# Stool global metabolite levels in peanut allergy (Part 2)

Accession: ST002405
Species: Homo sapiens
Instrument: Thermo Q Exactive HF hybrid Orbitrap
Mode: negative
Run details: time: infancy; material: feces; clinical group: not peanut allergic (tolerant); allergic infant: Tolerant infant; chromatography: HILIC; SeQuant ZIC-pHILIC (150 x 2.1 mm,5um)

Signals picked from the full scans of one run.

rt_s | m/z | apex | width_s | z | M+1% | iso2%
382 | 134.0524 | 6.4e4 | 13 | - | - | -
382 | 74.9894 | 5.6e4 | 19 | - | - | -
382 | 159.0290 | 5.5e4 | 8 | - | - | -
382 | 177.0402 | 5.3e4 | 8 | - | - | -
382 | 150.0552 | 5.2e4 | 23 | - | - | -
382 | 229.0980 | 5.1e4 | 18 | - | - | -
382 | 76.9688 | 4.7e4 | 15 | - | - | -
383 | 147.0654 | 1.6e5 | 9 | - | - | -
383 | 633.2947 | 1.1e5 | 27 | - | - | -
383 | 115.0755 | 1.0e5 | 11 | - | - | -
383 | 393.1877 | 9.6e4 | 23 | 1 | 14 | -
383 | 163.0606 | 8.9e4 | 13 | - | - | -
383 | 218.1622 | 8.6e4 | 24 | - | - | -
383 | 240.0848 | 8.0e4 | 21 | - | - | -
383 | 145.0499 | 7.6e4 | 11 | - | - | -
383 | 95.9790 | 6.6e4 | 16 | - | - | -
383 | 203.0013 | 6.5e4 | 20 | - | - | -
383 | 205.0614 | 4.6e4 | 41 | - | - | -
383 | 315.1269 | 4.5e4 | 13 | - | - | -
383 | 137.0349 | 4.1e4 | 12 | - | - | -
383 | 169.0975 | 3.9e4 | 5 | - | - | -
385 | 228.0332 | 2.4e5 | 19 | - | - | -
385 | 101.0235 | 9.6e4 | 16 | - | - | -
385 | 283.1186 | 9.5e4 | 22 | - | - | -
385 | 326.1241 | 9.4e4 | 26 | - | - | -
385 | 244.1300 | 8.8e4 | 27 | - | - | -
385 | 167.0456 | 7.0e4 | 13 | - | - | -
385 | 299.0651 | 5.6e4 | 12 | - | - | -
385 | 206.0454 | 5.1e4 | 14 | - | - | -
385 | 173.0811 | 4.9e4 | 14 | - | - | -
385 | 247.0389 | 4.3e4 | 7 | - | - | -
385 | 223.9948 | 4.1e4 | 13 | - | - | -
385 | 144.0296 | 4.0e4 | 10 | - | - | -
385 | 354.0058 | 3.9e4 | 15 | - | - | -
385 | 127.0391 | 3.8e4 | 9 | - | - | -
386 | 160.0973 | 2.4e5 | 22 | - | - | -
386 | 203.5756 | 1.8e5 | 28 | - | - | -
386 | 408.1596 | 1.2e5 | 26 | - | - | -
386 | 122.0239 | 7.8e4 | 8 | - | - | -
386 | 71.0127 | 4.7e4 | 20 | - | - | -
386 | 105.9351 | 3.8e4 | 10 | - | - | -
387 | 134.0466 | 1.8e5 | 11 | - | - | -
387 | 130.0866 | 9.3e4 | 15 | - | - | -
387 | 90.9702 | 6.6e4 | 15 | - | - | -
387 | 112.0393 | 4.5e4 | 10 | - | - | -
387 | 164.0304 | 4.2e4 | 10 | - | - | -
387 | 122.9668 | 4.2e4 | 9 | - | - | -
387 | 133.0777 | 4.1e4 | 20 | - | - | -
389 | 82.9391 | 1.6e5 | 11 | - | - | -
389 | 84.9357 | 6.5e4 | 15 | - | - | -
389 | 96.9687 | 6.3e4 | 35 | - | - | -
389 | 123.9013 | 4.8e4 | 22 | - | - | -
391 | 82.9665 | 2.3e5 | 5 | - | - | -
391 | 176.0398 | 2.1e5 | 13 | - | - | -
391 | 148.0067 | 7.1e4 | 17 | - | - | -
391 | 353.0392 | 6.9e4 | 14 | - | - | -
391 | 452.1495 | 5.9e4 | 18 | - | - | -
391 | 84.9570 | 5.5e4 | 12 | - | - | -
391 | 218.0084 | 5.5e4 | 9 | - | - | -
391 | 403.0545 | 5.0e4 | 11 | - | - | -
391 | 117.0547 | 4.4e4 | 24 | - | - | -
391 | 98.0237 | 4.2e4 | 5 | - | - | -
393 | 157.1228 | 1.4e5 | 35 | - | - | -
393 | 319.0933 | 1.3e5 | 29 | 1 | 21 | -
393 | 87.0441 | 1.1e5 | 18 | - | - | -
393 | 144.9539 | 9.9e4 | 12 | - | - | -
393 | 84.9641 | 9.6e4 | 11 | - | - | -
393 | 291.0984 | 8.3e4 | 11 | - | - | -
393 | 101.0598 | 6.7e4 | 32 | - | - | -
393 | 431.2218 | 5.3e4 | 16 | - | - | -
393 | 256.9192 | 5.2e4 | 14 | - | - | -
393 | 72.9924 | 5.0e4 | 6 | - | - | -
393 | 323.1346 | 5.0e4 | 12 | - | - | -
393 | 293.0181 | 4.8e4 | 10 | - | - | -
393 | 150.0557 | 4.4e4 | 11 | - | - | -
393 | 135.0442 | 4.3e4 | 19 | - | - | -
393 | 204.0776 | 4.2e4 | 12 | - | - | -
393 | 188.9856 | 4.1e4 | 12 | - | - | -
393 | 94.0287 | 3.9e4 | 15 | - | - | -
393 | 122.0240 | 3.9e4 | 9 | - | - | -
393 | 85.0283 | 3.8e4 | 24 | - | - | -
394 | 251.0784 | 1.6e5 | 19 | - | - | -
394 | 192.8911 | 1.3e5 | 12 | - | - | -
394 | 115.0755 | 1.2e5 | 15 | - | - | -
394 | 395.1391 | 1.1e5 | 35 | 1 | 20 | -
394 | 209.0562 | 7.3e4 | 25 | - | - | -
394 | 91.0387 | 5.6e4 | 10 | - | - | -
394 | 235.1699 | 4.7e4 | 30 | - | - | -
394 | 92.0206 | 4.6e4 | 15 | - | - | -
394 | 349.1616 | 4.4e4 | 26 | - | - | -
394 | 273.9794 | 4.2e4 | 9 | - | - | -
394 | 94.9631 | 3.8e4 | 9 | - | - | -
394 | 131.0706 | 3.8e4 | 12 | - | - | -
396 | 251.1132 | 2.3e5 | 26 | 1 | 13 | -
396 | 112.0717 | 1.7e5 | 8 | - | - | -
396 | 145.0499 | 1.1e5 | 18 | - | - | -
396 | 374.1644 | 6.8e4 | 25 | - | - | -
396 | 230.9909 | 5.1e4 | 14 | - | - | -
396 | 559.1026 | 4.9e4 | 33 | - | - | -
396 | 181.0070 | 4.7e4 | 11 | - | - | -
